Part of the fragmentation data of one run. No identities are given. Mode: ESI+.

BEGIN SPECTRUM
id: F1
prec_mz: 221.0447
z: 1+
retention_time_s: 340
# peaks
157.0468,8%
208.1869,12%
208.2086,11%
221.0453,100%
END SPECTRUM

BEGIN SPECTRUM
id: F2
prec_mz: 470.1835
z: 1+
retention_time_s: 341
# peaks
53.0101,2%
89.9588,2%
158.9276,2%
228.0220,4%
246.0325,4%
256.0166,8%
262.0267,2%
272.0093,2%
274.0273,14%
295.9295,2%
345.1810,3%
357.1005,12%
375.1120,20%
393.1238,3%
470.1853,100%
END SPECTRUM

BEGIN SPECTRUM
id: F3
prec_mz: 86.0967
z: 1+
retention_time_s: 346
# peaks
59.9253,2%
69.0705,13%
86.0969,100%
END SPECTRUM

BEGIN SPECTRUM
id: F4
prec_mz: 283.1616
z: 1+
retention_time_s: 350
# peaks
74.0970,3%
140.0679,51%
166.0835,100%
283.1621,23%
END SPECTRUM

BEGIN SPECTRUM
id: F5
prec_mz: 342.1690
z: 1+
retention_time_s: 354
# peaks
56.9656,10%
110.0713,7%
142.0536,5%
170.0488,7%
188.0588,11%
189.0427,11%
206.0694,45%
224.0804,21%
301.1425,40%
319.1534,100%
337.1630,11%
342.1664,8%
END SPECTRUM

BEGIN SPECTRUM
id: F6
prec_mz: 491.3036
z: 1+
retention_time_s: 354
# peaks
74.0973,4%
140.0681,91%
257.1466,100%
END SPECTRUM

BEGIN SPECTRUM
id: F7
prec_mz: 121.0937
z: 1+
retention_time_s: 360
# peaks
58.0658,9%
59.0692,8%
60.0769,7%
93.0451,27%
111.8638,5%
121.0941,100%
END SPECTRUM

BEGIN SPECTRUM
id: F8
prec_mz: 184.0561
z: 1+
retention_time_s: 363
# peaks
101.0086,9%
101.0197,4%
102.0915,4%
119.0188,22%
119.0300,20%
143.0300,24%
161.0405,100%
179.0513,12%
184.0568,8%
END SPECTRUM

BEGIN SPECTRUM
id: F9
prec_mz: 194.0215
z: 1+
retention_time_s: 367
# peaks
58.0658,4%
135.0441,24%
149.0588,2%
151.9077,2%
194.0220,100%
END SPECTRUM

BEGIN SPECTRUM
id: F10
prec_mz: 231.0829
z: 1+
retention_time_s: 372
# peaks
84.0813,4%
126.0912,11%
209.8617,11%
231.0836,100%
END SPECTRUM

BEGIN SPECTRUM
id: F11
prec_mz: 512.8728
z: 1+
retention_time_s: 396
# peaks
136.9400,100%
176.8752,17%
178.8729,10%
218.9429,15%
234.9168,30%
316.9195,21%
332.8928,5%
END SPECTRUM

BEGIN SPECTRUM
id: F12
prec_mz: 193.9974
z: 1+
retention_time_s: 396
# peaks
58.0659,4%
91.0134,4%
94.9300,14%
135.0435,27%
193.9979,100%
END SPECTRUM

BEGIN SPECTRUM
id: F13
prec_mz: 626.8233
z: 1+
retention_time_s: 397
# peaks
136.9400,100%
176.8750,14%
178.8731,4%
193.9980,5%
234.9169,51%
332.8933,45%
END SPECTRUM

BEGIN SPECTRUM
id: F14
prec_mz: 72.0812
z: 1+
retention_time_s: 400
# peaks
53.0393,5%
55.0549,100%
56.0501,12%
57.0580,49%
72.0813,97%
END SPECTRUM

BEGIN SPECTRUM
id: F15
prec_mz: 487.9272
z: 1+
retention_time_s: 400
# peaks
94.9297,3%
136.9400,14%
176.8753,5%
193.9977,100%
207.8724,4%
234.9171,5%
291.9740,30%
END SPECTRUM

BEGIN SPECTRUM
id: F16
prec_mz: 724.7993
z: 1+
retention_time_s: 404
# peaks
136.9400,100%
176.8751,9%
193.9980,5%
234.9168,60%
332.8936,66%
430.8711,15%
528.8475,6%
END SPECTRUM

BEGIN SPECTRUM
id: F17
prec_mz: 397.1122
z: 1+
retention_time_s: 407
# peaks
136.9399,7%
138.9379,3%
176.8757,16%
183.0053,33%
193.9980,11%
242.0785,100%
296.9272,4%
298.9230,10%
END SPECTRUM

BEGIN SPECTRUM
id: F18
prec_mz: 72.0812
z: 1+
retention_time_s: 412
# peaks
53.0393,5%
55.0549,100%
56.0502,11%
57.0580,49%
72.0814,92%
END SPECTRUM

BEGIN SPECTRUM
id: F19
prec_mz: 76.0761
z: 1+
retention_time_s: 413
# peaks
58.0658,100%
59.0736,46%
76.0762,24%
END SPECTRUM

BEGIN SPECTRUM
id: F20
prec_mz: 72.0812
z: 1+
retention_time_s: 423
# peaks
53.0393,5%
55.0549,100%
56.0502,11%
57.0580,47%
72.0814,88%
END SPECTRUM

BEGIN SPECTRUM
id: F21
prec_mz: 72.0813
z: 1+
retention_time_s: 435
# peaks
53.0393,5%
55.0549,88%
56.0502,13%
57.0580,45%
72.0813,100%
END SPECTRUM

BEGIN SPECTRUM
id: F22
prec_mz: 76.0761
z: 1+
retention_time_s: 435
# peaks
58.0658,100%
59.0736,45%
76.0762,26%
END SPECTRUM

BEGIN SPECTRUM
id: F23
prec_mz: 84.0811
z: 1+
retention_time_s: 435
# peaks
56.0502,19%
67.0546,2%
82.0656,1%
84.0812,100%
END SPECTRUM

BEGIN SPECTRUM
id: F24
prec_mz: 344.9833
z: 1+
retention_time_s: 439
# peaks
104.9925,100%
180.9782,4%
262.9810,86%
344.9839,10%
END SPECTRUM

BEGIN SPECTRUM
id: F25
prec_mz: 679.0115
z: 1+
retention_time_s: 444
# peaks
104.9924,100%
186.9949,94%
268.9977,94%
351.0006,13%
433.0034,51%
515.0065,15%
END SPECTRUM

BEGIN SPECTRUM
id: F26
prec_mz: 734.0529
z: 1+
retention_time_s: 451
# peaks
104.9924,3%
160.0342,100%
242.0370,5%
324.0401,39%
406.0435,4%
488.0460,13%
570.0493,5%
END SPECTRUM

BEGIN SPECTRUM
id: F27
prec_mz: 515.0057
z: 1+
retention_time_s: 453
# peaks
104.9925,100%
186.9950,63%
268.9978,85%
351.0000,4%
433.0036,5%
END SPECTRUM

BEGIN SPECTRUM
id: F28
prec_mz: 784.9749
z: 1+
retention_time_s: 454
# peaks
128.9534,100%
292.9589,37%
374.9620,7%
456.9648,11%
538.9677,11%
END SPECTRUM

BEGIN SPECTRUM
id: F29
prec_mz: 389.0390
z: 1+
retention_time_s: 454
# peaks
62.9823,5%
68.0333,4%
104.9925,100%
113.8914,4%
116.9921,17%
135.0028,6%
186.9951,23%
265.9131,4%
268.9980,58%
280.9977,8%
297.0878,4%
END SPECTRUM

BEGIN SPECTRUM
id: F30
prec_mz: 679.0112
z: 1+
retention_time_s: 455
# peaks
104.9925,90%
186.9950,99%
268.9978,100%
351.0007,12%
433.0038,49%
515.0071,13%
END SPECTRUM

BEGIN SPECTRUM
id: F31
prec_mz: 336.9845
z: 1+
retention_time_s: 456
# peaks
90.9769,3%
104.9926,100%
128.9536,7%
172.9798,20%
186.9953,50%
254.9831,25%
268.9971,18%
314.6909,3%
END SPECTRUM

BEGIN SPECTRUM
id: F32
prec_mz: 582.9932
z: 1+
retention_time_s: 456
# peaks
90.9770,4%
104.9925,100%
128.9534,3%
172.9796,10%
186.9951,76%
254.9824,23%
268.9979,69%
351.0017,5%
418.9888,10%
433.0042,9%
END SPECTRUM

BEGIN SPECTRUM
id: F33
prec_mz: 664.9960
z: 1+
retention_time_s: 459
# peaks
90.9770,4%
104.9925,99%
172.9794,7%
186.9950,100%
206.7932,3%
254.9822,21%
268.9978,83%
336.9845,4%
351.0009,8%
418.9885,18%
433.0039,28%
500.9916,7%
515.0071,5%
END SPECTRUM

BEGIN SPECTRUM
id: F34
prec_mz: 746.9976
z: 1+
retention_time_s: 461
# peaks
104.9925,100%
172.9793,6%
186.9951,95%
254.9823,18%
268.9979,89%
351.0014,5%
418.9880,16%
433.0040,31%
500.9913,14%
515.0076,14%
END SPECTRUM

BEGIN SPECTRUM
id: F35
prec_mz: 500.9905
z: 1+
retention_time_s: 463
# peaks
90.9771,6%
104.9925,100%
172.9795,8%
186.9951,68%
254.9823,31%
268.9979,69%
END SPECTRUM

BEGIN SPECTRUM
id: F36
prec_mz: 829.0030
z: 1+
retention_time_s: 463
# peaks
104.9925,99%
172.9794,6%
186.9951,100%
254.9826,13%
268.9979,84%
351.0010,5%
418.9879,9%
433.0038,22%
500.9911,16%
515.0065,22%
END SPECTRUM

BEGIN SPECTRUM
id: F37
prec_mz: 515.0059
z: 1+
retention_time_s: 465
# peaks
104.9925,98%
186.9949,64%
268.9978,100%
351.0007,4%
433.0036,6%
END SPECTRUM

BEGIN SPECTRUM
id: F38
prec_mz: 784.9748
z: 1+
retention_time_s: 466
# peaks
128.9533,100%
292.9589,38%
374.9617,7%
456.9648,11%
538.9678,10%
END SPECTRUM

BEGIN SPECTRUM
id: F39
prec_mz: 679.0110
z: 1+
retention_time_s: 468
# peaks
104.9925,100%
186.9950,93%
268.9977,85%
351.0007,9%
433.0038,38%
515.0071,11%
END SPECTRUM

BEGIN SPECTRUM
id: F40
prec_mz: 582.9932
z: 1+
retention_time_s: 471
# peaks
90.9770,5%
104.9925,100%
172.9794,9%
186.9950,82%
254.9821,26%
268.9978,75%
351.0002,6%
418.9879,11%
433.0041,12%
END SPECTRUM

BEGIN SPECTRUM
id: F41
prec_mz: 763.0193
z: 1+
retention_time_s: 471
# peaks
104.9924,100%
105.9957,8%
106.9967,8%
186.9949,88%
187.9984,17%
188.9994,20%
268.9977,77%
270.0012,20%
271.0022,33%
351.0000,3%
353.0057,3%
433.0039,18%
434.0075,10%
435.0082,25%
515.0063,8%
516.0104,4%
517.0117,19%
END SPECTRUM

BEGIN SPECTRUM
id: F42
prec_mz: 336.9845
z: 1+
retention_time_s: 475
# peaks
90.9766,9%
104.9925,100%
172.9791,17%
186.9949,49%
254.9820,27%
268.9977,18%
END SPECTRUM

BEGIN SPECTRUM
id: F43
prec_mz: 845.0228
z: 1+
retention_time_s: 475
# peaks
104.9924,100%
105.9958,8%
106.9967,7%
186.9949,91%
187.9984,15%
188.9993,16%
268.9977,81%
270.0012,22%
271.0022,28%
351.0005,4%
433.0033,17%
434.0067,8%
435.0085,17%
515.0068,17%
516.0104,10%
517.0116,25%
END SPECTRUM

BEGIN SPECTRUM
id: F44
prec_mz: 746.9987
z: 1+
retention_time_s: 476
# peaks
104.9925,98%
172.9794,7%
186.9950,100%
254.9821,18%
268.9978,93%
351.0013,5%
418.9882,12%
433.0036,28%
500.9907,12%
515.0067,12%
END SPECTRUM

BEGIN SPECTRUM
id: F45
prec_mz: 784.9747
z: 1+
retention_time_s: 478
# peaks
128.9533,100%
292.9588,38%
374.9618,7%
456.9646,10%
538.9678,10%
END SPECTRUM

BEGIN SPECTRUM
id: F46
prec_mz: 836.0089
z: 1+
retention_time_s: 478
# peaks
104.9925,70%
186.9951,87%
254.9828,5%
268.9978,100%
350.9995,3%
433.0045,26%
515.0068,17%
END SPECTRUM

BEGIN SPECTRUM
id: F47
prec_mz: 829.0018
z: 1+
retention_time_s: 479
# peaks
104.9925,85%
172.9793,6%
186.9950,94%
254.9821,15%
268.9978,100%
351.0017,6%
418.9875,9%
433.0036,27%
500.9912,18%
515.0070,25%
END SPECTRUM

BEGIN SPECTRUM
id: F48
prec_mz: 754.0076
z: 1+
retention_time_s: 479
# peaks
104.9925,95%
186.9951,92%
201.8736,3%
254.9809,4%
268.9977,100%
344.0603,3%
350.9977,3%
433.0075,19%
510.0278,3%
515.0053,16%
END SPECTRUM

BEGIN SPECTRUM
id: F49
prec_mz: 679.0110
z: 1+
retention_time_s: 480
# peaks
104.9924,100%
186.9949,87%
268.9977,72%
351.0006,8%
433.0034,34%
515.0068,10%
END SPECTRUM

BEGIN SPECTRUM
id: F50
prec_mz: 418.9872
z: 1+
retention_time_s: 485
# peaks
90.9771,8%
104.9925,100%
172.9796,13%
186.9951,57%
254.9823,25%
268.9981,32%
END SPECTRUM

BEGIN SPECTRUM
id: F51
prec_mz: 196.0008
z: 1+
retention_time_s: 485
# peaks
77.9694,12%
104.0087,3%
116.9923,24%
132.0031,100%
196.0012,28%
END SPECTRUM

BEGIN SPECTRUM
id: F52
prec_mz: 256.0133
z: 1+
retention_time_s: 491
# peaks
62.9824,26%
134.0186,100%
174.0111,20%
END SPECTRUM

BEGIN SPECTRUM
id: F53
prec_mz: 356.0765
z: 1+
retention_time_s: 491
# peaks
134.0186,100%
245.0479,21%
356.0772,13%
END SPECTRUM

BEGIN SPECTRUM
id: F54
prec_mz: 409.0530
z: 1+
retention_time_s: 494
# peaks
134.0186,100%
207.0421,4%
245.0481,13%
327.0510,39%
END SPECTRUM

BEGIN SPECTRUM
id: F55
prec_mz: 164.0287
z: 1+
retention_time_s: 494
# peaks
62.9824,91%
120.0032,100%
164.0291,57%
END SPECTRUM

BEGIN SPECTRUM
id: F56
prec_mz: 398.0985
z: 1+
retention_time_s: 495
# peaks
128.9534,3%
134.0186,40%
158.0298,5%
176.0405,100%
287.0696,42%
398.0979,14%
END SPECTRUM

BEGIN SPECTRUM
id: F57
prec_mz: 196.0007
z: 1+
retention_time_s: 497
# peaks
62.9824,4%
77.9695,11%
116.9922,23%
132.0031,100%
196.0011,25%
END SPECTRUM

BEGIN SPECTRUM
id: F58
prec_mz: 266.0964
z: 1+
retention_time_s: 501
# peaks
125.0209,57%
128.9534,30%
147.0026,4%
184.0942,100%
207.0819,4%
END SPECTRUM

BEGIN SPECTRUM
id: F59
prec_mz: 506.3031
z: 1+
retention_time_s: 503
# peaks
125.0208,29%
184.0940,100%
345.1989,32%
END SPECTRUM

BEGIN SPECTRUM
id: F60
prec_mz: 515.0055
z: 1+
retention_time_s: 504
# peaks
104.9925,100%
128.9536,13%
186.9951,81%
268.9979,98%
351.0013,5%
433.0020,5%
END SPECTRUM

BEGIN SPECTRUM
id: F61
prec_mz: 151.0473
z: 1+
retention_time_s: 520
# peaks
106.0179,7%
151.0479,100%
END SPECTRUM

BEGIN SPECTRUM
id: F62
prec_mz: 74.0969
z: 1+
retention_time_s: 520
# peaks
56.0502,30%
57.0341,6%
57.0534,1%
59.0950,1%
66.1484,1%
74.0969,100%
END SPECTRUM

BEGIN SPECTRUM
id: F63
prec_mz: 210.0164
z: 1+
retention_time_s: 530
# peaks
117.9876,25%
146.0187,100%
151.1226,7%
152.0466,5%
207.8653,10%
207.8881,17%
210.0169,27%
END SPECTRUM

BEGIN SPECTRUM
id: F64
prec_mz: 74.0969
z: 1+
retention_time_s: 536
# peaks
56.0502,13%
56.9481,1%
57.0342,2%
57.0454,1%
64.0701,1%
74.0969,100%
END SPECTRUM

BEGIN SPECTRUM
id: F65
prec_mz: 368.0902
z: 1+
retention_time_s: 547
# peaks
191.0399,14%
200.0402,100%
368.0914,16%
END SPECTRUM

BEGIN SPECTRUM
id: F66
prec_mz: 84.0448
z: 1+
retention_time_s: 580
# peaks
53.6496,1%
56.0502,32%
60.7464,1%
62.3903,1%
84.0448,100%
END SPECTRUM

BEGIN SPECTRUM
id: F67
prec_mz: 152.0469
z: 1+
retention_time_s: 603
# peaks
58.0658,33%
59.0736,31%
77.8889,1%
124.0755,1%
152.0470,100%
END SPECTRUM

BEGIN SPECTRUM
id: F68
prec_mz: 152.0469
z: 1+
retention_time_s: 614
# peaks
58.0658,34%
59.0736,32%
134.0604,2%
152.0470,100%
END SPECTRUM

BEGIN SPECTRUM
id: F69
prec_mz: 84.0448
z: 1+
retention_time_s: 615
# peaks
56.0501,33%
67.3490,1%
84.0448,100%
END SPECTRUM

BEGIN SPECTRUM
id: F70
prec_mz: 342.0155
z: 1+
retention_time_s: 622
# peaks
120.0033,8%
130.0500,2%
132.0020,2%
148.9642,3%
165.9907,7%
174.0135,15%
175.0088,2%
189.0247,26%
197.9623,3%
207.9297,9%
220.9968,24%
223.0118,15%
252.9685,12%
254.9834,8%
281.0003,3%
342.0158,100%
END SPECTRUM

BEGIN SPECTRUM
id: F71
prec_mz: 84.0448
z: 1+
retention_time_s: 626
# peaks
56.0502,31%
57.0539,1%
73.0825,1%
84.0448,100%
END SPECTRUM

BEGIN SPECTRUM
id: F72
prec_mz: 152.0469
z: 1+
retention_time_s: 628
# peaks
58.0658,32%
58.9254,1%
59.0736,29%
124.0858,2%
152.0470,100%
END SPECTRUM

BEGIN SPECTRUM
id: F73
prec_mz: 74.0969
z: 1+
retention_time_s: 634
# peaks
56.0502,15%
57.0341,3%
57.0455,1%
57.0536,2%
74.0970,100%
END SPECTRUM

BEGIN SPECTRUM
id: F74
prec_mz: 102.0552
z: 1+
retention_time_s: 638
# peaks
56.0502,55%
60.0450,64%
74.0606,6%
84.0449,55%
102.0552,100%
END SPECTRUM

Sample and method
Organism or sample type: Homo sapiens
Instrument: Q-Exactive HF
Study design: Metabolomic and lipidomic profiling of samples from people taking part in intensive mindfulness training retreats. Samples were collected before and after the training to look for molecular changes linked to mindfulness.
Treatment: before mindfulness training (control)
Time: before training
Data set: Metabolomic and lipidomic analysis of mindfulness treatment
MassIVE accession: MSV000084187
